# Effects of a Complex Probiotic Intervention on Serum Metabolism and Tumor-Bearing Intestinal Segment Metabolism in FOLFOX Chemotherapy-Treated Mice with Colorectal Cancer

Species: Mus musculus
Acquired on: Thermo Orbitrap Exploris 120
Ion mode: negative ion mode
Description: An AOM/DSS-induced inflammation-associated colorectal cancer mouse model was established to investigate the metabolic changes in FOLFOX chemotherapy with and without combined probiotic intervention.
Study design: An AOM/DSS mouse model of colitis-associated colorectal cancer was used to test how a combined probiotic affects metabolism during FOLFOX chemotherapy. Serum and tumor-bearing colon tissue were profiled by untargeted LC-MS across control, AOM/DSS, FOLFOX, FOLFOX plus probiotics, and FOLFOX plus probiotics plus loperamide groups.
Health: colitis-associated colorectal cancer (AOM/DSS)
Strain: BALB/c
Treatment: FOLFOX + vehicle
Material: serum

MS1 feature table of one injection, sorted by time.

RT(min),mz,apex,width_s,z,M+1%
3.71,249.046,1.0e5,5,-,-
3.71,495.055,9.9e4,5,1,16
3.71,331.049,8.9e4,5,-,-
3.71,473.073,8.4e4,8,-,-
3.71,391.070,8.4e4,6,1,15
3.71,477.118,6.8e4,5,-,-
3.71,559.121,6.2e4,4,-,-
3.71,581.103,6.1e4,5,-,-
3.71,555.076,5.2e4,6,-,-
3.71,499.100,4.9e4,6,-,-
3.71,497.035,3.3e4,8,-,-
3.71,417.097,3.1e4,6,-,-
3.71,595.011,2.7e4,5,-,-
3.71,335.094,2.6e4,8,-,-
3.71,289.039,2.2e4,5,-,-
3.73,309.067,5.6e4,10,-,-
3.73,395.115,5.3e4,8,-,-
3.73,645.171,2.2e4,6,-,-
3.74,298.113,4.8e5,3,-,-
3.74,215.032,1.5e5,3,-,-
3.74,566.169,1.2e5,3,-,-
3.74,115.040,7.5e4,3,-,-
3.74,481.007,6.0e4,3,-,-
3.74,283.029,6.0e4,3,-,-
3.74,648.172,5.5e4,3,-,-
3.74,202.071,4.4e4,3,-,-
3.74,173.093,4.0e4,6,-,-
3.74,487.177,4.0e4,4,-,-
3.74,567.055,3.9e4,3,-,-
3.74,105.019,3.7e4,4,-,-
3.74,485.050,3.6e4,3,-,-
3.74,754.137,3.5e4,3,-,-
3.74,672.133,3.4e4,3,-,-
3.74,245.113,2.9e4,5,-,-
3.74,125.024,2.8e4,6,-,-
3.74,209.045,2.5e4,7,-,-
3.74,144.029,2.3e4,5,-,-
3.74,122.024,2.1e4,9,-,-
3.75,89.024,1.4e6,3,1,3
3.75,118.051,1.1e6,3,1,5
3.75,104.035,1.0e6,3,1,3
3.75,161.045,9.6e5,9,1,6
3.75,171.006,8.1e5,3,-,-
3.75,318.095,7.3e5,3,-,-
3.75,402.163,7.2e5,3,1,15
3.75,573.218,6.4e5,3,-,-
3.75,256.095,5.7e5,3,-,-
3.75,127.051,5.0e5,3,-,-
3.75,284.098,4.0e5,3,-,-
3.75,101.024,3.5e5,3,-,-
3.75,398.119,3.4e5,3,1,13
3.75,253.009,3.3e5,3,-,-
3.75,227.064,3.2e5,10,-,-
3.75,319.089,3.1e5,3,-,-
3.75,182.022,2.9e5,3,-,-
3.75,103.040,2.7e5,5,-,-
3.75,167.043,2.5e5,6,1,6
3.75,135.029,2.5e5,4,-,-
3.75,197.021,2.5e5,3,-,-
3.75,131.046,2.3e5,3,-,-
3.75,128.035,2.2e5,3,-,-
3.75,195.050,2.1e5,4,-,-
3.75,286.101,2.0e5,3,-,-
3.75,116.071,1.6e5,4,-,-
3.75,154.062,1.5e5,3,-,-
3.75,480.122,1.4e5,3,-,-
3.75,77.054,1.3e5,3,-,-
3.75,123.902,1.2e5,4,-,-
3.75,192.988,1.2e5,3,-,-
3.75,146.059,1.1e5,3,-,-
3.75,112.051,1.1e5,5,-,-
3.75,74.024,1.0e5,3,-,-
3.75,484.166,1.0e5,3,-,-
3.75,274.990,1.0e5,3,-,-
3.75,399.004,9.7e4,3,-,-
3.75,133.014,9.5e4,3,-,-
3.75,339.056,8.9e4,3,-,-
3.75,112.985,8.9e4,3,-,-
3.75,227.201,8.2e4,8,-,-
3.75,165.040,7.8e4,5,-,-
3.75,164.038,6.8e4,3,-,-
3.75,94.980,6.4e4,3,-,-
3.75,506.149,6.3e4,3,-,-
3.75,338.098,6.2e4,3,-,-
3.75,102.027,6.1e4,4,-,-
3.75,279.024,6.0e4,2,-,-
3.75,294.178,5.8e4,5,-,-
3.75,109.040,5.8e4,3,-,-
3.75,113.024,5.7e4,4,-,-
3.75,317.001,5.3e4,3,-,-
3.75,142.998,5.2e4,4,-,-
3.75,125.900,5.2e4,5,-,-
3.75,163.024,5.1e4,4,-,-
3.75,87.008,5.1e4,4,-,-
3.75,283.256,5.0e4,10,-,-
3.75,562.124,4.9e4,3,-,-
3.75,356.993,4.8e4,3,-,-
3.75,173.009,4.8e4,4,-,-
3.75,253.055,4.8e4,4,-,-
3.75,504.083,4.7e4,3,-,-
3.75,221.154,4.7e4,6,-,-
3.75,200.032,4.6e4,4,-,-
3.75,588.151,4.5e4,3,-,-
3.75,98.024,4.3e4,4,-,-
3.75,111.020,4.3e4,5,-,-
3.75,249.025,4.2e4,9,-,-
3.75,420.102,3.9e4,3,-,-
3.75,90.009,3.8e4,4,-,-
3.75,189.087,3.8e4,3,-,-
3.75,75.008,3.8e4,3,-,-
3.75,413.104,3.7e4,3,-,-
3.75,71.014,3.4e4,3,-,-
3.75,234.998,3.4e4,3,-,-
3.75,403.049,3.3e4,3,-,-
3.75,85.029,3.3e4,4,-,-
3.75,329.086,3.2e4,5,-,-
3.75,241.043,3.2e4,5,-,-
3.75,220.178,3.1e4,6,-,-
3.75,129.055,2.9e4,4,-,-
3.75,245.075,2.9e4,3,-,-
3.75,502.104,2.8e4,3,-,-
3.75,112.040,2.7e4,5,-,-
3.75,652.217,2.6e4,3,-,-
3.75,87.045,2.6e4,3,-,-
3.75,257.938,2.2e4,5,-,-
3.75,338.983,2.2e4,3,-,-
3.75,278.220,2.1e4,6,-,-
3.75,116.035,2.1e4,6,-,-
3.75,207.050,2.1e4,9,-,-
3.76,73.029,5.8e5,3,-,-
3.76,302.100,5.7e5,3,1,13
3.76,210.053,5.1e5,3,-,-
3.76,193.035,4.7e5,3,1,8
3.76,272.085,4.7e5,3,1,8
3.76,103.003,3.7e5,10,-,-
3.76,99.008,3.2e5,3,-,-
3.76,228.063,2.7e5,3,-,-
3.76,131.035,2.6e5,3,-,-
3.76,374.121,1.6e5,3,-,-
3.76,203.028,1.6e5,15,-,-
3.76,299.096,1.4e5,3,-,-
3.76,285.069,1.4e5,3,-,-
3.76,319.026,6.9e4,6,-,-
3.76,284.089,6.7e4,3,-,-
3.76,206.021,5.8e4,3,-,-
3.76,168.077,5.6e4,3,-,-
3.76,102.056,5.5e4,3,-,-
3.76,586.086,5.4e4,3,-,-
3.76,236.105,5.3e4,6,-,-
3.76,224.068,4.4e4,3,-,-
3.76,231.036,3.9e4,5,-,-
3.76,139.001,3.8e4,3,-,-
3.76,388.148,3.5e4,3,-,-
3.76,668.088,3.4e4,3,-,-
3.76,309.279,3.4e4,9,-,-
3.76,133.106,2.9e4,5,-,-
3.76,361.073,2.9e4,5,-,-
3.76,249.016,2.9e4,6,-,-
3.76,304.079,2.8e4,2,-,-
3.76,177.040,2.4e4,5,-,-
3.76,297.279,2.3e4,6,-,-
3.76,222.069,2.1e4,6,-,-
3.76,114.019,2.1e4,4,-,-
3.77,188.056,3.7e5,3,-,-
3.77,189.012,2.9e5,7,-,-
3.77,201.996,2.4e5,4,-,-
3.77,216.023,1.1e5,5,-,-
3.77,278.012,5.8e4,4,-,-
3.77,200.056,5.2e4,4,-,-
3.77,239.039,3.6e4,6,-,-
3.77,142.051,3.4e4,8,-,-
3.77,381.084,3.1e4,7,-,-
3.77,246.013,2.6e4,8,-,-
3.77,229.044,2.2e4,8,-,-
3.78,121.032,5.4e5,4,-,-
3.78,254.015,7.6e4,29,-,-
3.78,220.007,3.7e4,10,-,-
3.78,221.004,2.9e4,4,-,-
3.78,258.070,2.6e4,4,-,-
3.78,307.052,2.5e4,3,-,-
3.78,186.038,2.1e4,21,-,-
3.80,330.031,3.2e4,26,-,-
3.80,429.026,2.3e4,6,-,-
3.81,214.048,5.4e5,3,-,-
3.81,425.122,5.3e4,21,-,-
3.81,273.072,3.1e4,4,-,-
3.81,661.040,2.7e4,5,-,-
3.81,378.054,2.3e4,2,-,-
3.81,469.029,2.3e4,19,-,-
3.82,174.040,1.4e5,4,-,-
3.82,487.178,4.0e4,3,-,-
3.83,404.104,7.4e4,5,-,-
3.83,253.048,2.2e4,4,-,-
3.86,147.030,1.2e5,6,1,7
3.86,174.088,9.4e4,8,-,-
3.86,259.065,3.8e4,7,-,-
3.86,131.082,3.4e4,9,-,-
3.87,152.059,4.8e5,4,-,-
3.87,146.046,4.8e5,5,1,6
3.87,231.023,9.7e4,3,-,-
3.87,243.062,6.7e4,3,-,-
3.87,365.058,2.6e4,3,-,-
3.87,343.076,2.4e4,3,-,-
3.87,277.041,2.2e4,3,-,-
3.89,416.178,3.1e5,3,-,-
3.89,173.056,1.6e5,4,-,-
3.89,237.037,8.0e4,3,-,-
3.89,250.030,4.4e4,6,-,-
3.89,256.044,4.2e4,6,-,-
3.89,168.027,3.0e4,3,-,-
3.89,359.044,2.9e4,3,-,-
3.89,332.033,2.5e4,5,-,-
3.89,348.042,2.1e4,19,-,-
3.90,288.119,1.8e5,6,1,13
3.90,278.000,1.0e5,20,-,-
3.91,245.077,3.2e4,2,-,-
3.93,352.996,1.2e5,3,-,-
3.94,300.085,2.1e5,3,-,-
3.94,226.048,1.8e5,2,-,-
3.94,503.210,5.9e4,3,-,-
3.94,321.063,5.5e4,9,-,-
3.94,322.066,3.8e4,3,-,-
3.96,147.963,3.3e4,19,-,-
3.96,146.958,2.9e4,18,-,-
3.96,377.053,2.4e4,9,-,-
3.97,217.082,3.2e4,5,-,-
4.00,563.182,3.4e4,3,-,-
4.01,239.114,1.5e5,3,-,-
4.01,386.033,1.3e5,4,-,-
4.01,324.092,5.0e4,6,-,-
4.01,590.967,2.7e4,12,-,-
4.01,408.015,2.5e4,3,-,-
4.01,429.994,2.2e4,7,-,-
4.01,321.117,2.1e4,3,-,-
4.03,133.014,3.9e5,4,-,-
4.03,167.931,3.3e4,19,-,-
4.03,508.963,3.3e4,19,-,-
4.03,442.992,2.9e4,12,-,-
4.04,463.011,2.5e4,12,-,-
4.04,240.870,2.3e4,6,-,-
4.05,225.099,9.1e4,4,-,-
4.05,162.939,3.5e4,19,-,-
4.05,344.957,3.3e4,19,-,-
4.07,313.930,1.6e5,10,-,-
4.07,391.908,3.7e4,8,1,21
4.07,355.977,3.5e4,16,1,33
4.07,232.979,3.1e4,18,-,-
4.10,133.014,1.2e6,6,-,-
4.10,288.949,4.3e5,3,-,-
4.10,191.019,1.4e5,3,-,-
4.10,203.067,4.6e4,5,-,-
4.10,260.088,2.5e4,2,-,-
4.11,149.944,2.9e4,8,-,-
4.11,137.024,2.8e4,6,-,-
4.12,195.926,1.8e6,3,-,-
4.12,236.883,1.7e6,2,-,-
4.12,176.916,1.6e6,2,-,-
4.12,336.857,1.2e6,4,-,-
4.12,254.893,1.1e6,2,-,-
4.12,456.807,1.0e6,4,-,-
4.12,97.959,8.4e5,2,-,-
4.12,314.876,4.3e5,3,-,-
4.12,292.894,3.9e5,3,-,-
4.12,103.040,3.7e5,3,-,-
4.12,314.859,3.3e5,5,-,-
4.12,232.882,2.8e5,4,-,-
4.12,118.942,2.7e5,4,-,-
4.12,79.957,2.7e5,3,-,-
4.12,198.918,2.5e5,3,-,-
4.12,176.933,2.5e5,4,-,-
4.12,330.839,2.0e5,2,-,-
4.12,218.904,1.8e5,4,-,-
4.12,198.927,1.6e5,3,-,-
4.12,130.087,1.5e5,13,-,-
4.12,178.912,1.3e5,2,-,-
4.12,312.880,1.2e5,4,-,-
4.12,94.980,9.9e4,3,-,-
4.12,178.962,8.8e4,4,-,-
4.12,197.921,8.7e4,3,-,-
4.12,112.985,8.6e4,7,-,-
4.12,277.216,8.5e4,14,-,-
4.12,227.201,7.7e4,12,-,-
4.12,102.056,6.9e4,7,-,-
4.12,269.211,6.8e4,8,-,-
4.12,125.899,5.7e4,6,-,-
4.12,305.248,5.7e4,17,-,-
4.12,1116.232,5.6e4,3,-,-
4.12,683.099,4.4e4,13,-,-
4.12,234.879,4.3e4,3,-,-
4.12,749.392,3.8e4,3,-,-
4.12,316.857,3.5e4,3,-,-
4.12,220.178,3.1e4,12,-,-
4.12,307.263,2.9e4,17,-,-
4.13,88.988,1.0e6,4,-,-
4.13,259.838,5.9e5,3,-,-
4.13,472.780,4.7e5,4,-,-
4.13,73.029,2.5e5,4,-,-
4.13,253.216,2.4e5,52,1,21
4.13,179.882,2.3e5,3,-,-
4.13,116.071,2.0e5,6,-,-
4.13,458.802,1.7e5,4,-,-
4.13,327.232,1.5e5,69,1,23
4.13,123.902,1.1e5,6,-,-
4.13,260.838,1.0e5,3,-,-
4.13,114.056,8.2e4,7,-,-
4.13,156.926,8.0e4,4,-,-
4.13,75.008,7.8e4,6,-,-
4.13,295.227,7.0e4,15,-,-
4.13,128.035,6.1e4,14,-,-
4.13,90.009,5.8e4,6,-,-
4.13,111.020,5.6e4,11,-,-
4.13,71.014,4.7e4,7,-,-
4.13,196.910,4.5e4,6,-,-
4.13,285.270,4.3e4,11,-,-
4.13,199.170,4.0e4,5,-,-
4.13,129.055,3.9e4,6,-,-
4.13,122.024,3.7e4,12,-,-
4.13,329.248,3.6e4,7,-,-
4.13,119.035,3.5e4,15,-,-
4.13,125.024,2.8e4,15,-,-
4.13,114.019,2.8e4,7,-,-
4.13,352.211,2.7e4,6,-,-
4.13,228.911,2.6e4,4,-,-
4.13,103.956,2.5e4,7,-,-
4.13,130.050,2.4e4,12,-,-
4.15,89.024,1.9e6,6,1,4
4.15,141.016,1.7e6,20,-,-
4.15,196.885,3.3e5,4,-,-
4.15,158.993,2.7e5,7,-,-
4.15,175.936,1.6e5,4,-,-
4.15,112.051,1.3e5,13,-,-
4.15,88.040,1.2e5,6,-,-
4.15,251.866,8.3e4,4,-,-
4.15,113.024,7.1e4,14,-,-
4.15,143.034,5.7e4,13,-,-
4.15,171.910,5.5e4,14,-,-
4.15,283.255,4.2e4,12,-,-
4.15,174.992,3.9e4,23,-,-
4.15,115.040,3.6e4,12,-,-
4.15,112.040,3.6e4,8,-,-
4.15,174.988,3.0e4,8,-,-
4.15,133.106,2.9e4,14,-,-
4.15,157.123,2.8e4,7,-,-
4.15,203.022,2.8e4,8,-,-
4.15,199.133,2.8e4,7,-,-
4.15,182.988,2.7e4,8,-,-
4.15,164.071,2.6e4,11,-,-
4.15,110.024,2.5e4,8,-,-
4.15,301.216,2.5e4,8,-,-
4.15,157.086,2.4e4,8,-,-
4.16,274.103,8.0e5,5,1,11
4.16,304.981,6.3e5,2,-,-
4.16,330.891,4.8e5,3,-,-
4.16,253.913,4.6e5,3,-,-
4.16,254.910,4.1e5,3,-,-
4.16,270.925,3.6e5,2,-,-
4.16,348.902,1.9e5,3,-,-
4.16,207.014,1.8e5,4,-,-
4.16,372.071,1.7e5,3,-,-
4.16,358.839,1.1e5,5,-,-
4.16,238.891,8.9e4,6,-,-
4.16,374.813,8.1e4,4,-,-
4.16,332.887,8.0e4,3,-,-
4.16,478.788,7.2e4,4,-,-
4.16,494.763,7.1e4,4,-,-
4.16,121.029,6.6e4,20,-,-
4.16,218.944,5.8e4,5,-,-
4.16,286.970,5.7e4,5,-,-
4.16,131.035,5.3e4,69,-,-
4.16,112.937,4.5e4,5,-,-
4.16,256.093,4.1e4,5,-,-
4.16,514.002,3.9e4,3,-,-
4.16,276.950,3.7e4,4,-,-
4.16,271.227,2.9e4,5,-,-
4.17,348.915,7.5e5,4,1,18
4.17,269.942,6.7e5,4,-,-
4.17,101.024,4.8e5,8,-,-
4.17,312.855,3.7e5,3,-,-
4.17,312.985,3.4e5,4,1,11
4.17,135.029,3.3e5,3,-,-
4.17,271.938,3.0e5,4,1,20
4.17,310.854,2.8e5,3,-,-
4.17,309.855,2.4e5,3,-,-
4.17,306.856,2.0e5,3,-,-
4.17,347.919,1.9e5,3,-,-
4.17,177.003,1.8e5,4,-,-
4.17,240.870,1.8e5,3,-,-
4.17,260.872,1.7e5,4,-,-
4.17,272.935,1.7e5,3,-,-
4.17,311.855,1.6e5,3,-,-
4.17,236.987,1.6e5,5,-,-
4.17,390.832,1.6e5,3,-,-
4.17,372.969,1.5e5,4,-,-
4.17,235.008,1.5e5,12,-,-
4.17,308.854,1.4e5,3,-,-
4.17,220.939,1.4e5,5,-,-
4.17,388.831,1.4e5,2,-,-
4.17,392.922,1.3e5,3,-,-
4.17,237.870,1.3e5,3,-,-
4.17,238.869,1.3e5,3,-,-
